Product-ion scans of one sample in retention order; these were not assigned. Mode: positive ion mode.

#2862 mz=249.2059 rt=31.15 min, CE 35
[
mz:172.999 ab:999
mz:114.975 ab:318
mz:117.038 ab:124
mz:174.017 ab:106
mz:174.980 ab:58
mz:230.952 ab:57
mz:101.085 ab:56
mz:204.961 ab:55
mz:116.116 ab:22
]

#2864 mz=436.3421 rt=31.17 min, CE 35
[
mz:390.954 ab:999
mz:391.960 ab:108
mz:416.929 ab:33
]

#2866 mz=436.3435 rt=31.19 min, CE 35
[
mz:390.907 ab:999
mz:391.947 ab:60
mz:149.015 ab:39
mz:417.066 ab:33
]

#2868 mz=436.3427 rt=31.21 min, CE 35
[
mz:390.948 ab:999
mz:391.997 ab:98
mz:417.060 ab:36
mz:148.976 ab:26
mz:389.075 ab:20
]

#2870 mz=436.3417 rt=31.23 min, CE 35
[
mz:390.957 ab:999
mz:392.052 ab:99
mz:149.150 ab:25
mz:417.050 ab:25
]

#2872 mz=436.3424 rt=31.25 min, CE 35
[
mz:390.909 ab:999
mz:392.033 ab:92
mz:416.890 ab:27
mz:149.108 ab:23
mz:417.918 ab:21
]

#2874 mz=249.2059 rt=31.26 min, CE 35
[
mz:173.023 ab:999
mz:114.992 ab:332
mz:117.103 ab:115
mz:173.970 ab:92
mz:204.986 ab:74
mz:174.926 ab:66
mz:101.057 ab:56
mz:230.916 ab:38
]

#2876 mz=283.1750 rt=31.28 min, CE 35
[
mz:239.167 ab:999
mz:133.050 ab:85
mz:177.149 ab:60
mz:89.056 ab:42
]

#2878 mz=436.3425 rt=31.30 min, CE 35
[
mz:390.972 ab:999
mz:392.081 ab:109
mz:417.099 ab:32
mz:394.982 ab:27
mz:418.073 ab:25
mz:389.034 ab:22
]

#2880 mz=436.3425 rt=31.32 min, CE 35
[
mz:390.943 ab:999
mz:392.003 ab:100
mz:148.991 ab:30
mz:416.997 ab:22
]

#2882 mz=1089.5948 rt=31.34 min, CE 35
[
mz:1072.028 ab:999
mz:1042.653 ab:850
mz:942.764 ab:751
mz:915.613 ab:730
mz:1069.750 ab:666
mz:958.718 ab:554
mz:1029.326 ab:464
mz:725.227 ab:419
mz:682.847 ab:403
mz:1053.403 ab:354
mz:894.741 ab:353
mz:1070.584 ab:335
mz:1032.776 ab:320
mz:1033.858 ab:301
]

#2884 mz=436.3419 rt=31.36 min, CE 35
[
mz:390.937 ab:999
mz:391.966 ab:93
mz:149.125 ab:36
mz:416.865 ab:26
mz:394.912 ab:25
mz:388.971 ab:22
]

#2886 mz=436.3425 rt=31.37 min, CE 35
[
mz:390.924 ab:999
mz:391.875 ab:87
mz:416.985 ab:42
mz:419.223 ab:26
mz:389.034 ab:25
mz:418.288 ab:20
mz:279.080 ab:20
]

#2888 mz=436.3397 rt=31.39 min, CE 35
[
mz:390.915 ab:999
mz:391.970 ab:96
mz:417.064 ab:29
]

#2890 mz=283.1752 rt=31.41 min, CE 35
[
mz:239.136 ab:999
mz:133.088 ab:82
mz:177.100 ab:68
mz:89.052 ab:40
mz:195.172 ab:21
]

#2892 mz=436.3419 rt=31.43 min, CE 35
[
mz:390.951 ab:999
mz:392.000 ab:92
mz:149.034 ab:28
mz:416.939 ab:27
mz:419.108 ab:23
mz:389.021 ab:21
]

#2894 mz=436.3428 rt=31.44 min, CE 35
[
mz:390.897 ab:999
mz:391.930 ab:90
mz:417.018 ab:32
mz:149.041 ab:27
]

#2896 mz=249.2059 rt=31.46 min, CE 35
[
mz:172.997 ab:999
mz:114.994 ab:344
mz:116.998 ab:141
mz:173.972 ab:126
mz:204.906 ab:83
mz:175.025 ab:76
mz:101.118 ab:69
mz:230.897 ab:45
mz:116.123 ab:31
mz:191.011 ab:29
mz:233.016 ab:25
]

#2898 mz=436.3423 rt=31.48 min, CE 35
[
mz:390.924 ab:999
mz:392.044 ab:99
mz:416.843 ab:39
mz:148.952 ab:28
mz:278.992 ab:25
]

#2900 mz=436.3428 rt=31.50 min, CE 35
[
mz:390.923 ab:999
mz:392.108 ab:100
mz:149.081 ab:25
mz:417.257 ab:22
mz:400.824 ab:21
mz:419.245 ab:20
]

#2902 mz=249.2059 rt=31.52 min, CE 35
[
mz:173.001 ab:999
mz:114.965 ab:359
mz:117.090 ab:139
mz:174.039 ab:121
mz:175.003 ab:90
mz:205.064 ab:90
mz:100.955 ab:60
mz:230.953 ab:46
]

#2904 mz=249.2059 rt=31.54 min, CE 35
[
mz:173.001 ab:999
mz:114.988 ab:380
mz:117.086 ab:143
mz:173.968 ab:106
mz:204.919 ab:87
mz:174.977 ab:75
mz:230.950 ab:67
mz:101.060 ab:66
mz:116.013 ab:27
mz:208.978 ab:23
]

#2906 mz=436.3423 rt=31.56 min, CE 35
[
mz:390.990 ab:999
mz:391.949 ab:121
mz:390.337 ab:104
mz:417.055 ab:39
mz:394.881 ab:23
]

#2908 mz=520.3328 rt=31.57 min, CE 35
[
mz:503.177 ab:999
mz:504.145 ab:220
mz:485.052 ab:24
mz:281.172 ab:23
mz:309.074 ab:21
]

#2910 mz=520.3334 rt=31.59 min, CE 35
[
mz:503.192 ab:999
mz:504.264 ab:176
mz:281.166 ab:24
mz:309.062 ab:22
]

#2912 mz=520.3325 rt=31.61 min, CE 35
[
mz:503.194 ab:999
mz:504.121 ab:203
mz:281.032 ab:28
]

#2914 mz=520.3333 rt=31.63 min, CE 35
[
mz:503.118 ab:999
mz:504.139 ab:204
mz:472.955 ab:28
mz:485.205 ab:20
]

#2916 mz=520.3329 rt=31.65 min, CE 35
[
mz:503.182 ab:999
mz:504.150 ab:220
mz:281.162 ab:32
mz:485.159 ab:29
]

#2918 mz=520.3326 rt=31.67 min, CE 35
[
mz:503.186 ab:999
mz:504.177 ab:171
mz:281.066 ab:22
]

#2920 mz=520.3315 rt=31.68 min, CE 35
[
mz:503.156 ab:999
mz:504.246 ab:197
mz:502.496 ab:65
mz:281.105 ab:30
mz:353.009 ab:23
mz:309.070 ab:23
]

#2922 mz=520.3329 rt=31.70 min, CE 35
[
mz:503.133 ab:999
mz:504.153 ab:206
mz:281.155 ab:35
mz:415.324 ab:27
mz:353.056 ab:25
mz:472.966 ab:25
mz:474.966 ab:22
]

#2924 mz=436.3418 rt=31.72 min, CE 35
[
mz:390.931 ab:999
mz:391.967 ab:97
mz:278.940 ab:38
mz:417.001 ab:36
mz:149.015 ab:26
mz:418.095 ab:22
]

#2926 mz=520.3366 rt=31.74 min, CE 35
[
mz:503.155 ab:999
mz:504.239 ab:194
mz:281.068 ab:22
mz:415.101 ab:21
mz:472.810 ab:21
]

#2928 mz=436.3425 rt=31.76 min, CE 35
[
mz:390.926 ab:999
mz:391.980 ab:122
mz:394.914 ab:27
mz:149.103 ab:26
]

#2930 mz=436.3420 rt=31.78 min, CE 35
[
mz:390.980 ab:999
mz:390.335 ab:112
mz:392.042 ab:95
mz:149.118 ab:33
mz:416.996 ab:30
mz:417.819 ab:26
mz:394.754 ab:21
]

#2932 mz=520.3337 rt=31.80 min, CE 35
[
mz:503.164 ab:999
mz:504.146 ab:187
mz:353.052 ab:26
mz:415.284 ab:22
]

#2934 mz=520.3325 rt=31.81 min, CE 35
[
mz:503.112 ab:999
mz:504.142 ab:177
]

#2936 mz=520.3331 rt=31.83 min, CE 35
[
mz:503.175 ab:999
mz:504.256 ab:188
]

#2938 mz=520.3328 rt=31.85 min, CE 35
[
mz:503.140 ab:999
mz:504.250 ab:211
]

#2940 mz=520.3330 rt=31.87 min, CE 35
[
mz:503.141 ab:999
mz:504.181 ab:165
]

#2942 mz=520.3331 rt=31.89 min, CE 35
[
mz:503.180 ab:999
mz:504.250 ab:209
]

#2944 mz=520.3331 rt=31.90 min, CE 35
[
mz:503.205 ab:999
mz:504.252 ab:190
mz:415.134 ab:23
mz:309.113 ab:21
]

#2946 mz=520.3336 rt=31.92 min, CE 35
[
mz:503.169 ab:999
mz:504.151 ab:203
mz:459.250 ab:20
]

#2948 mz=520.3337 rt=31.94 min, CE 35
[
mz:503.157 ab:999
mz:504.152 ab:187
]

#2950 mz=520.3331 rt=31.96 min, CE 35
[
mz:503.168 ab:999
mz:504.158 ab:164
]

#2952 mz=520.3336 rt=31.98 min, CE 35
[
mz:503.129 ab:999
mz:504.228 ab:151
mz:309.124 ab:23
mz:415.280 ab:21
]

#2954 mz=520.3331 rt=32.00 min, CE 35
[
mz:503.152 ab:999
mz:504.232 ab:168
]

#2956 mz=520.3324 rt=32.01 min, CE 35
[
mz:503.154 ab:999
mz:504.157 ab:209
mz:484.931 ab:22
mz:281.169 ab:22
]

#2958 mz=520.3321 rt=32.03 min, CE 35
[
mz:503.120 ab:999
mz:504.166 ab:168
mz:309.015 ab:21
]

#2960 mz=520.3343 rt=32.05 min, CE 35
[
mz:503.148 ab:999
mz:504.178 ab:156
mz:281.101 ab:32
mz:415.324 ab:22
]

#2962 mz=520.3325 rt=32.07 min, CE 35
[
mz:503.166 ab:999
mz:504.226 ab:235
mz:281.165 ab:25
mz:474.938 ab:21
]

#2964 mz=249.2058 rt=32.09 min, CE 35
[
mz:172.980 ab:999
mz:114.978 ab:303
mz:117.104 ab:125
mz:174.046 ab:100
mz:205.122 ab:75
mz:175.112 ab:69
mz:100.975 ab:55
mz:230.968 ab:52
mz:116.146 ab:29
mz:233.090 ab:24
mz:209.019 ab:24
]

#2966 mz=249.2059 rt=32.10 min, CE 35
[
mz:173.041 ab:999
mz:114.973 ab:348
mz:117.008 ab:121
mz:174.061 ab:95
mz:175.027 ab:81
mz:205.125 ab:75
mz:101.120 ab:61
mz:230.958 ab:47
mz:116.126 ab:36
mz:233.029 ab:26
mz:208.983 ab:24
]

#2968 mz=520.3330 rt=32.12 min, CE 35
[
mz:503.184 ab:999
mz:504.167 ab:192
mz:281.144 ab:48
mz:474.799 ab:32
mz:473.729 ab:28
mz:472.655 ab:20
]

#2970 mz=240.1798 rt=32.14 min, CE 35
[
mz:195.064 ab:999
mz:133.017 ab:324
mz:89.025 ab:123
mz:177.078 ab:66
mz:196.089 ab:40
mz:151.091 ab:30
mz:134.095 ab:27
]

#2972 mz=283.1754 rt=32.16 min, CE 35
[
mz:239.067 ab:999
mz:133.092 ab:87
mz:177.024 ab:65
mz:89.007 ab:44
]

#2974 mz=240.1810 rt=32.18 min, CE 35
[
mz:195.102 ab:999
mz:133.013 ab:295
mz:89.082 ab:125
mz:196.191 ab:75
mz:177.061 ab:62
mz:151.101 ab:36
]

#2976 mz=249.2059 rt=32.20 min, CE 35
[
mz:173.012 ab:999
mz:114.929 ab:335
mz:116.982 ab:128
mz:173.999 ab:107
mz:100.905 ab:76
mz:204.985 ab:70
mz:175.007 ab:64
mz:231.000 ab:56
mz:115.970 ab:27
]

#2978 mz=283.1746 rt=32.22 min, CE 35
[
mz:239.107 ab:999
mz:133.057 ab:91
mz:177.042 ab:55
mz:89.029 ab:40
]

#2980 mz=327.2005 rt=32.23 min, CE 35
[
mz:283.107 ab:999
mz:132.980 ab:107
mz:177.065 ab:49
mz:221.180 ab:23
mz:286.920 ab:22
mz:308.923 ab:22
mz:239.207 ab:21
]

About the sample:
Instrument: LTQ-FT (Thermo Fisher Scientific)
Run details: a blank or control run
Data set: Lotus japonicus flower metabolite analysis
